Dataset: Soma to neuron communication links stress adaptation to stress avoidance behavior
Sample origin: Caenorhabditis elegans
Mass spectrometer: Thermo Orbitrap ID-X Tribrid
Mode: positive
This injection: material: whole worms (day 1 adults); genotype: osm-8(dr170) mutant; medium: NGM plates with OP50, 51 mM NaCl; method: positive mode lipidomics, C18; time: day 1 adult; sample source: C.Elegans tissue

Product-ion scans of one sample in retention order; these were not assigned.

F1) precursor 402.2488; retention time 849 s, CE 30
ProductMz: 57.8830,90.8511,92.4575,95.5633,106.7617,250.1758,276.6952,344.1736
relative abundance: 90,81,80,81,79,93,88,100

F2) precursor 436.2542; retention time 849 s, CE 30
ProductMz: 140.5337,149.0238,216.1197,278.2217
relative abundance: 23,100,22,21

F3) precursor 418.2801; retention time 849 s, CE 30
ProductMz: 66.8425,79.1688,93.6690,103.8133,145.4434,194.5157,225.1863,226.9030,269.4316
relative abundance: 98,96,96,93,100,92,91,87,86

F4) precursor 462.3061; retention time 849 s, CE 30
ProductMz: 88.1119,96.9844,115.8213,118.2444,141.7559,144.3389,190.0488
relative abundance: 100,58,62,65,60,60,67

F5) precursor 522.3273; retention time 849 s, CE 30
ProductMz: 58.9399,145.7680,199.8960,314.3069
relative abundance: 93,100,86,88

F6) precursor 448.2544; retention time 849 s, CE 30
ProductMz: 57.4478,69.3033,88.1118,93.7777,185.7930,422.5092
relative abundance: 51,44,100,45,41,52

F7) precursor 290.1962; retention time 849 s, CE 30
ProductMz: 169.0868,222.3252
relative abundance: 100,74

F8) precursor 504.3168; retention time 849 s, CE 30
ProductMz: 90.9819,116.9005,204.0902,293.9119
relative abundance: 100,88,90,94

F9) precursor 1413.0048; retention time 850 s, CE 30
ProductMz: 176.0267,356.0780,411.4840,594.6500,658.5803,1145.7126,1162.0154
relative abundance: 77,75,83,100,98,96,82

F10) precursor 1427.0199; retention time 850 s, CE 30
ProductMz: 387.5274,416.7110
relative abundance: 100,86

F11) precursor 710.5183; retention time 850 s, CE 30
ProductMz: 496.2685,497.2728,498.2753,552.3286,553.3362,554.3378,609.3965,610.4019,665.4622,666.4618
relative abundance: 57,98,64,38,100,90,70,92,18,61

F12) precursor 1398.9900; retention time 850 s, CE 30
ProductMz: 180.4007,512.8026
relative abundance: 100,97

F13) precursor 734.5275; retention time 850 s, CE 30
ProductMz: 95.5431,166.4886,184.0735,506.1377,618.7606
relative abundance: 43,45,100,49,44

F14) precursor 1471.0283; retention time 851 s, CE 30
ProductMz: 192.9202,274.0815,481.8734,577.0202,604.4770,708.3848,808.6023,1015.1925,1108.9016,1275.2352
relative abundance: 98,94,94,96,95,98,94,100,90,99

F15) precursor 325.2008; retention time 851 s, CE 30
ProductMz: 76.7290,166.3026,181.5755,249.8760,282.1281
relative abundance: 90,92,94,91,100

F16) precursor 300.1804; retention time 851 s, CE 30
ProductMz: 50.7112,54.2247,69.2517,124.8091,133.9696
relative abundance: 91,97,94,100,92

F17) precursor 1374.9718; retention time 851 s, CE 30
ProductMz: 495.2657,496.2718,497.2733,552.3282,553.3334,608.3958,609.3978,664.4567,665.4642,666.4666
relative abundance: 48,59,68,95,82,80,100,79,93,66

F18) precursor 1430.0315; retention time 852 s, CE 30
ProductMz: 184.2212,341.3041,478.5026,627.5357,685.4343,1314.9926
relative abundance: 14,45,16,100,36,18

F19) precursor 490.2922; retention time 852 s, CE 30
ProductMz: 72.0444,106.0963,121.9451,170.9629,190.0856,327.2274
relative abundance: 100,16,15,17,17,18

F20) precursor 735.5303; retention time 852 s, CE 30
ProductMz: 135.8414,272.0587,473.2025,495.2647
relative abundance: 83,88,89,100

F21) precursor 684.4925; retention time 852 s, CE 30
ProductMz: 154.8496,201.9594,497.2746,498.2729,499.2784,554.3367,555.3411,610.4023,611.4035,667.4730
relative abundance: 25,27,64,87,68,100,84,52,80,44

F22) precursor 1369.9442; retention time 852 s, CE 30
ProductMz: 439.2035,495.2658,551.3288,552.3340,607.3916,608.3929,663.4536,664.4551
relative abundance: 7,62,96,6,100,5,85,6

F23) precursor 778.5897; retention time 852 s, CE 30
ProductMz: 86.0966,116.1075,116.1431,125.0004,184.0731,185.0766,186.0784
relative abundance: 3,7,83,4,100,25,11

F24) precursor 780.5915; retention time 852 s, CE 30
ProductMz: 118.1225
relative abundance: 100

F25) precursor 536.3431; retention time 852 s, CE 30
ProductMz: 58.9744,64.0631,64.9925,104.9482
relative abundance: 91,93,100,94

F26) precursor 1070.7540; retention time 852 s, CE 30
ProductMz: 114.6781,141.5408,145.7607,270.5398,551.3300
relative abundance: 47,45,45,50,100

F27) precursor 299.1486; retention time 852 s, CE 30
ProductMz: 110.7879,157.9148,170.2172,213.4967
relative abundance: 92,89,88,100

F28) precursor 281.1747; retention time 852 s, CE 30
ProductMz: 102.8633,104.9921,153.9103,161.4763,218.5858,228.2979,232.6566
relative abundance: 86,90,86,95,95,100,99

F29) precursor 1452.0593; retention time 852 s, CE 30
ProductMz: 178.0026,184.0737,915.2786,1227.7118
relative abundance: 34,100,34,31

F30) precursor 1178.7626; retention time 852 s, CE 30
ProductMz: 128.7760,159.7040,179.2547,577.1201,641.3279,861.2184
relative abundance: 94,100,97,95,94,97

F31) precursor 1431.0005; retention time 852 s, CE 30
ProductMz: 171.0556,203.1806,267.2708,330.2823,341.3061,627.5338,628.5391,685.4285,1159.0485,1194.0859
relative abundance: 4,7,5,6,39,100,12,5,5,4

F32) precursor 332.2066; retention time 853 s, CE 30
ProductMz: 66.6085,103.7393,196.0288,315.8799
relative abundance: 86,83,100,87

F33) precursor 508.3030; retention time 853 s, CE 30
ProductMz: 72.0444,339.2913,352.0732,449.2473
relative abundance: 50,100,20,23

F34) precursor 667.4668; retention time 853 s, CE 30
ProductMz: 441.2096,442.2133,497.2715,498.2750,499.2782,553.3334,554.3378,555.3416,610.4023,611.4045
relative abundance: 20,25,55,100,69,18,51,54,14,32

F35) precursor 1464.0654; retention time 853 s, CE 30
ProductMz: 157.0116,184.0730,243.8712,281.2823,459.8470
relative abundance: 12,100,12,12,12

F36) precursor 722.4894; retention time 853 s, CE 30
ProductMz: 349.8963,439.2032,495.2655,496.2705,551.2216,551.3284,552.3325,607.3916,608.3922,663.4543
relative abundance: 3,9,100,6,4,90,10,89,6,38

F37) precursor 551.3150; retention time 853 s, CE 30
ProductMz: 327.0780,383.1407,439.2033,440.2066,495.2656,496.2691
relative abundance: 6,27,66,3,100,7

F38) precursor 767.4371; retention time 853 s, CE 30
ProductMz: 102.1276,103.1310,104.1069,341.3049,627.5339,685.4357
relative abundance: 100,29,5,4,5,6

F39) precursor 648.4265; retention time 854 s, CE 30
ProductMz: 316.2041,424.7270,440.9782,623.7928
relative abundance: 85,90,100,79

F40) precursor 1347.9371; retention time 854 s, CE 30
ProductMz: 685.4355,686.4387
relative abundance: 100,10

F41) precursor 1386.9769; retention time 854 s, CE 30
ProductMz: 198.2459,361.2448,422.9274,495.2690,496.2736,551.3291,552.3333,608.3922,663.4523,664.4465
relative abundance: 47,47,50,48,46,97,52,100,86,81

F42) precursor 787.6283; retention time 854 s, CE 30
ProductMz: 86.0962,184.0732,185.0766
relative abundance: 3,100,13

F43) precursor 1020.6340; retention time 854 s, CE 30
ProductMz: 146.7477,151.6401,296.4087,384.9017,769.4593
relative abundance: 82,100,84,90,89

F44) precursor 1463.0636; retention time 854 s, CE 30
ProductMz: 167.4837,184.0735,843.4513
relative abundance: 9,100,11

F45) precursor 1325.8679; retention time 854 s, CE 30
ProductMz: 439.2033,495.2657,496.2692,551.3284,552.3316,607.3910,608.3939,663.4535
relative abundance: 16,100,7,92,7,67,7,27

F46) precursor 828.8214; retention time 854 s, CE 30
ProductMz: 184.0749,564.6093,596.4770,814.3090
relative abundance: 82,80,83,100

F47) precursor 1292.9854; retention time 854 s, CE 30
ProductMz: 203.3160,228.3003,288.0966
relative abundance: 100,89,79

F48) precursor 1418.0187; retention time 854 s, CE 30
ProductMz: 612.5460,613.5488,615.5366,1386.5996,1387.0664
relative abundance: 63,100,43,47,56

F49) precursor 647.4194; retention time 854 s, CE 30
ProductMz: 68.4585,75.2180,94.6790,96.1267,111.6368,282.7871,364.6370
relative abundance: 100,71,71,71,68,78,73

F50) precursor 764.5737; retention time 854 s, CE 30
ProductMz: 102.1277
relative abundance: 100

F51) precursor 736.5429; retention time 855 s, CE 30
ProductMz: 200.9352,284.1281,317.2288,486.9943,495.2679,551.3301,607.3942,611.1994
relative abundance: 16,17,17,19,79,100,53,18

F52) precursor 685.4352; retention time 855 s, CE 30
ProductMz: 76.1598,685.4355
relative abundance: 6,100

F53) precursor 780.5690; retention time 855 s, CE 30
ProductMz: 118.1225
relative abundance: 100

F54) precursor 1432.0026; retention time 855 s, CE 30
ProductMz: 179.1921,203.1799,236.7821,341.3056,627.5369,628.5407,629.5489
relative abundance: 10,9,10,50,100,90,20

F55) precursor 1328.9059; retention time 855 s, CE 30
ProductMz: 440.2054,495.2657,496.2697,497.2727,551.3278,552.3322,553.3348,607.3919,608.3945,609.3969
relative abundance: 21,75,100,52,46,82,50,28,59,43

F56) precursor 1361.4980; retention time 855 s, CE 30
ProductMz: 161.5567,163.2841,313.3154,321.2378
relative abundance: 95,87,100,92

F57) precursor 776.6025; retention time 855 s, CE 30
ProductMz: 184.0734,185.0766
relative abundance: 100,13

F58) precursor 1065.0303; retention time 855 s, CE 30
ProductMz: 128.4120,137.7819,877.4355
relative abundance: 92,100,100

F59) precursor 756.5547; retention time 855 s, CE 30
ProductMz: 94.0652,114.8700,166.1801,184.0741,293.2421,615.5357
relative abundance: 22,8,7,20,7,100

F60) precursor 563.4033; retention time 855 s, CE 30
ProductMz: 63.6199,84.3101,217.0241
relative abundance: 90,93,100

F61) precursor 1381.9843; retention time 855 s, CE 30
ProductMz: 184.1720,342.1711,577.5185,578.5225,1235.4323
relative abundance: 6,7,100,65,7

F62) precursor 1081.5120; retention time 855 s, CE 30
ProductMz: 442.1878,634.2820,670.1187,678.3774
relative abundance: 91,100,89,88

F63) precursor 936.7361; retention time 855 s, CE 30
ProductMz: 98.0299,115.9818,274.2726,602.5689
relative abundance: 74,69,100,80

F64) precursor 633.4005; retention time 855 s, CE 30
ProductMz: 75.3087,75.7232,87.4410,123.6554,136.0139,297.6113,366.9783
relative abundance: 90,78,90,83,84,91,100

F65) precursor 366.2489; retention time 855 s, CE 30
ProductMz: 52.7564,81.9005,87.3213,102.2667,108.2024,205.5830
relative abundance: 97,97,95,100,92,96

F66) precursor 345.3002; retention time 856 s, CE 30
ProductMz: 80.4823,97.5358,101.0410,130.4350,287.7376,299.4578
relative abundance: 86,100,100,98,99,85

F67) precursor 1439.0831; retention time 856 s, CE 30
ProductMz: 184.0733,299.1460,488.7741,574.2738
relative abundance: 100,14,14,18

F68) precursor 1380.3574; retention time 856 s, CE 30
ProductMz: 185.2865,432.3987,577.5192,645.7159
relative abundance: 5,4,100,5

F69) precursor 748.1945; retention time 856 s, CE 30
ProductMz: 86.0965,184.0732
relative abundance: 11,100

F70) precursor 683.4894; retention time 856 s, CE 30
ProductMz: 441.2087,496.2688,497.2724,498.2753,552.3312,553.3350,554.3378,609.3978,610.4008,666.4633
relative abundance: 18,44,100,73,25,85,82,52,83,44

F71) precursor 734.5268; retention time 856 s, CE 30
ProductMz: 127.9621,184.0727,352.1216,661.5616
relative abundance: 70,100,82,84

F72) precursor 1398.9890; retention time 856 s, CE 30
ProductMz: 266.0755,457.9207,607.3996,771.3823,916.8279,1034.6710,1048.4869,1088.1147,1117.1991,1259.1113
relative abundance: 76,75,79,82,78,90,82,80,79,100

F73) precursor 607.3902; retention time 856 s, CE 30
ProductMz: 384.1439,385.1465,439.2040,440.2064,441.2095,495.2663,496.2692,497.2723,552.3319,553.3348
relative abundance: 11,7,12,38,30,13,76,100,14,35

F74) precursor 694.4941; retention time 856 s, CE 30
ProductMz: 495.2632,538.2916,551.3263,607.3991,663.4512
relative abundance: 76,10,100,72,32

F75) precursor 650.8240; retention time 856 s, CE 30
ProductMz: 69.8888,92.8614,176.0142,209.0323,354.2477,370.8879,490.3460,498.8449,569.7629,614.7593
relative abundance: 83,75,87,74,81,74,75,74,86,100

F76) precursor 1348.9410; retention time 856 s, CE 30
ProductMz: 685.4355,686.4387,687.4423
relative abundance: 100,96,6

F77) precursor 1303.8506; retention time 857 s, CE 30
ProductMz: 495.2663,668.4318
relative abundance: 100,71

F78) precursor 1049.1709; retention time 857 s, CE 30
ProductMz: 195.2273,422.5539,424.1611,867.5923
relative abundance: 96,96,100,100

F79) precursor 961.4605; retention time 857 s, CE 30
ProductMz: 115.1432,116.9149,139.9229,663.8928
relative abundance: 86,89,100,90

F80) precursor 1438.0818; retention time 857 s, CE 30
ProductMz: 184.0728,577.5135,679.9517
relative abundance: 100,20,16

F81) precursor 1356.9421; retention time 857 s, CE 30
ProductMz: 495.2714,551.3285,607.3903,663.4572
relative abundance: 57,70,100,97

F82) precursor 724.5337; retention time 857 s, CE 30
ProductMz: 76.9700,495.2655,496.2702,497.2727,552.3310,553.3384,609.3944,665.4623,687.2508
relative abundance: 32,44,100,45,81,62,82,41,39

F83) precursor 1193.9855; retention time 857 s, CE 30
ProductMz: 385.3907,427.0367,499.1576,920.4246
relative abundance: 92,100,87,81

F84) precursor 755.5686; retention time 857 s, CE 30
ProductMz: 85.1014,88.1116,89.1158,184.0742,615.5421,749.0333
relative abundance: 74,100,90,83,80,61

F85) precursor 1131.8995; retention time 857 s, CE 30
ProductMz: 162.2823,201.2072,206.6701,224.9586,745.9757
relative abundance: 97,95,86,85,100

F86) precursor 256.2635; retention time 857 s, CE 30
ProductMz: 52.7894,70.7335,95.7686,187.9916,256.2623
relative abundance: 15,14,13,14,100

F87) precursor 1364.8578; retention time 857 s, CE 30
ProductMz: 181.9679,349.7499,433.3912,556.5210,701.4072,702.4156,806.9780,815.1927,899.9739
relative abundance: 20,21,20,19,100,73,27,23,21

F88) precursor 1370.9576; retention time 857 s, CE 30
ProductMz: 439.2022,495.2660,496.2709,551.3288,552.3296,607.3914,608.3928,663.4540,664.4568
relative abundance: 7,64,4,99,7,100,9,89,8

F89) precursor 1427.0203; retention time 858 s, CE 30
ProductMz: 169.8240,294.9085,303.7889,366.3280
relative abundance: 87,91,100,98

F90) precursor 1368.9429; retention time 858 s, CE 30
ProductMz: 298.9773,473.9206,476.0256,495.2661,551.3304,607.3879,663.4590,1280.8733,1350.7927
relative abundance: 19,28,24,70,87,100,87,22,22

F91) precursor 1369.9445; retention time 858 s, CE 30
ProductMz: 439.2026,495.2661,551.3288,552.3356,607.3909,608.4010,663.4536,664.4578
relative abundance: 6,57,80,3,100,4,92,4

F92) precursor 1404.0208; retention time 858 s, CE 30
ProductMz: 340.3216,404.8070,570.5479,975.8423
relative abundance: 15,13,100,14

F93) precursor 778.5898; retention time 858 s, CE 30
ProductMz: 86.0966,115.1228,116.1069,116.1432,184.0518,184.0731,185.0767,186.0774,187.0813
relative abundance: 5,3,3,35,4,100,34,19,3

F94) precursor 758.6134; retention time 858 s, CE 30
ProductMz: 86.0964,184.0731,238.2529,250.2529,560.5397
relative abundance: 3,100,7,39,13

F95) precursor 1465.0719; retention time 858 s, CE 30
ProductMz: 184.0732,243.1978,601.8594,891.9873
relative abundance: 100,44,46,45

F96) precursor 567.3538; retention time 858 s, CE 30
ProductMz: 75.9550,145.0981,164.1349,195.2159,270.7256,289.1926,429.4279,490.0267,517.3338,530.8036
relative abundance: 96,91,100,88,92,85,96,100,97,95

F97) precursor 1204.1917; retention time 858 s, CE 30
ProductMz: 246.0783,429.4535,432.3109,608.5002,1036.5920
relative abundance: 76,79,74,100,91

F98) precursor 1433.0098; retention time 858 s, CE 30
ProductMz: 175.7717,327.0779,360.4816,629.5504,1252.2986
relative abundance: 28,22,26,100,27

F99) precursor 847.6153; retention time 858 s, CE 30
ProductMz: 102.0547,266.9501,323.7852,603.5709,631.5710
relative abundance: 100,34,39,59,78

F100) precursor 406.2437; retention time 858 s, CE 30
ProductMz: 51.7978,56.8732,70.1191,85.3852,92.6677,101.4894,117.6026,123.7285,174.2766
relative abundance: 100,86,81,87,100,91,89,96,91

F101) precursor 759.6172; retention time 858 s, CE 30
ProductMz: 97.0763,184.0732,185.0768,193.8847,238.2541,250.2534,251.2563,340.7215,354.1813,561.5410
relative abundance: 14,100,14,9,8,27,16,8,8,10

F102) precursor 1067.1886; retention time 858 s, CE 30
ProductMz: 135.8737,204.8133,230.3770,245.7400
relative abundance: 93,100,92,98

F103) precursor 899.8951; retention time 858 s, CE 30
ProductMz: 113.2267,267.5521,272.1613,339.7134,685.4374
relative abundance: 79,80,97,99,100

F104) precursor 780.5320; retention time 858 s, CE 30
ProductMz: 118.1225
relative abundance: 100

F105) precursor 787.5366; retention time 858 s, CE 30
ProductMz: 86.0964,124.0861,184.0731,185.0768
relative abundance: 3,4,100,9

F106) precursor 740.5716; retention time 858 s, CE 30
ProductMz: 109.1012,120.9663,164.0086,250.2533,560.5412,569.5423,570.5477,577.5165,599.4991,697.4747
relative abundance: 14,28,61,100,16,28,72,36,34,16

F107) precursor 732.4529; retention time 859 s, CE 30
ProductMz: 104.1563,125.7516,133.0858,154.5095,375.4756,585.0063,591.5365
relative abundance: 57,51,93,50,54,54,100

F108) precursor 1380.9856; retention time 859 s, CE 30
ProductMz: 439.3588,577.5181
relative abundance: 10,100

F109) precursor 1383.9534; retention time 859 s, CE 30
ProductMz: 229.1207,323.7216,340.8377,352.4257,482.8645,663.4783,683.5717,776.4730,1157.1870,1193.9340
relative abundance: 75,72,75,81,72,77,75,72,76,100

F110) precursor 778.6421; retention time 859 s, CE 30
ProductMz: 86.0966,116.1074,116.1430,184.0734,185.0767,186.0781,628.9268
relative abundance: 5,7,39,100,40,26,4

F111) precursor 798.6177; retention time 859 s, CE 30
ProductMz: 86.0964,146.9826,184.0735,222.0142,614.5513,615.5521,733.9377,738.5396,739.5487,798.6224
relative abundance: 20,15,39,20,30,100,7,20,87,11

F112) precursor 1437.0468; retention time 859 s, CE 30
ProductMz: 472.4577,577.5229,578.5267,821.5964
relative abundance: 35,100,81,36

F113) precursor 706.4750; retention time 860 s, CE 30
ProductMz: 439.2036,495.2658,496.2679,551.3287,552.3330,607.3915,608.3929,663.4537
relative abundance: 15,100,5,96,6,73,5,28

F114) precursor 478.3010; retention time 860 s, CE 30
ProductMz: 57.0975,88.1121,110.3383,465.7149
relative abundance: 12,100,13,11

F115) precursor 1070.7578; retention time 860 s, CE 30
ProductMz: 223.7573,253.8891,327.1659,440.8848,911.9084
relative abundance: 72,80,81,78,100

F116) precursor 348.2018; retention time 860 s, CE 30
ProductMz: 119.5544,149.0984,168.4582,169.0858
relative abundance: 42,47,45,100

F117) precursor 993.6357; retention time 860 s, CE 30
ProductMz: 123.1170,202.1074,386.6372,565.4357
relative abundance: 55,100,51,51

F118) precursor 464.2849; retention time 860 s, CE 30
ProductMz: 74.0965,88.1121,123.0809,141.1131
relative abundance: 100,81,70,62
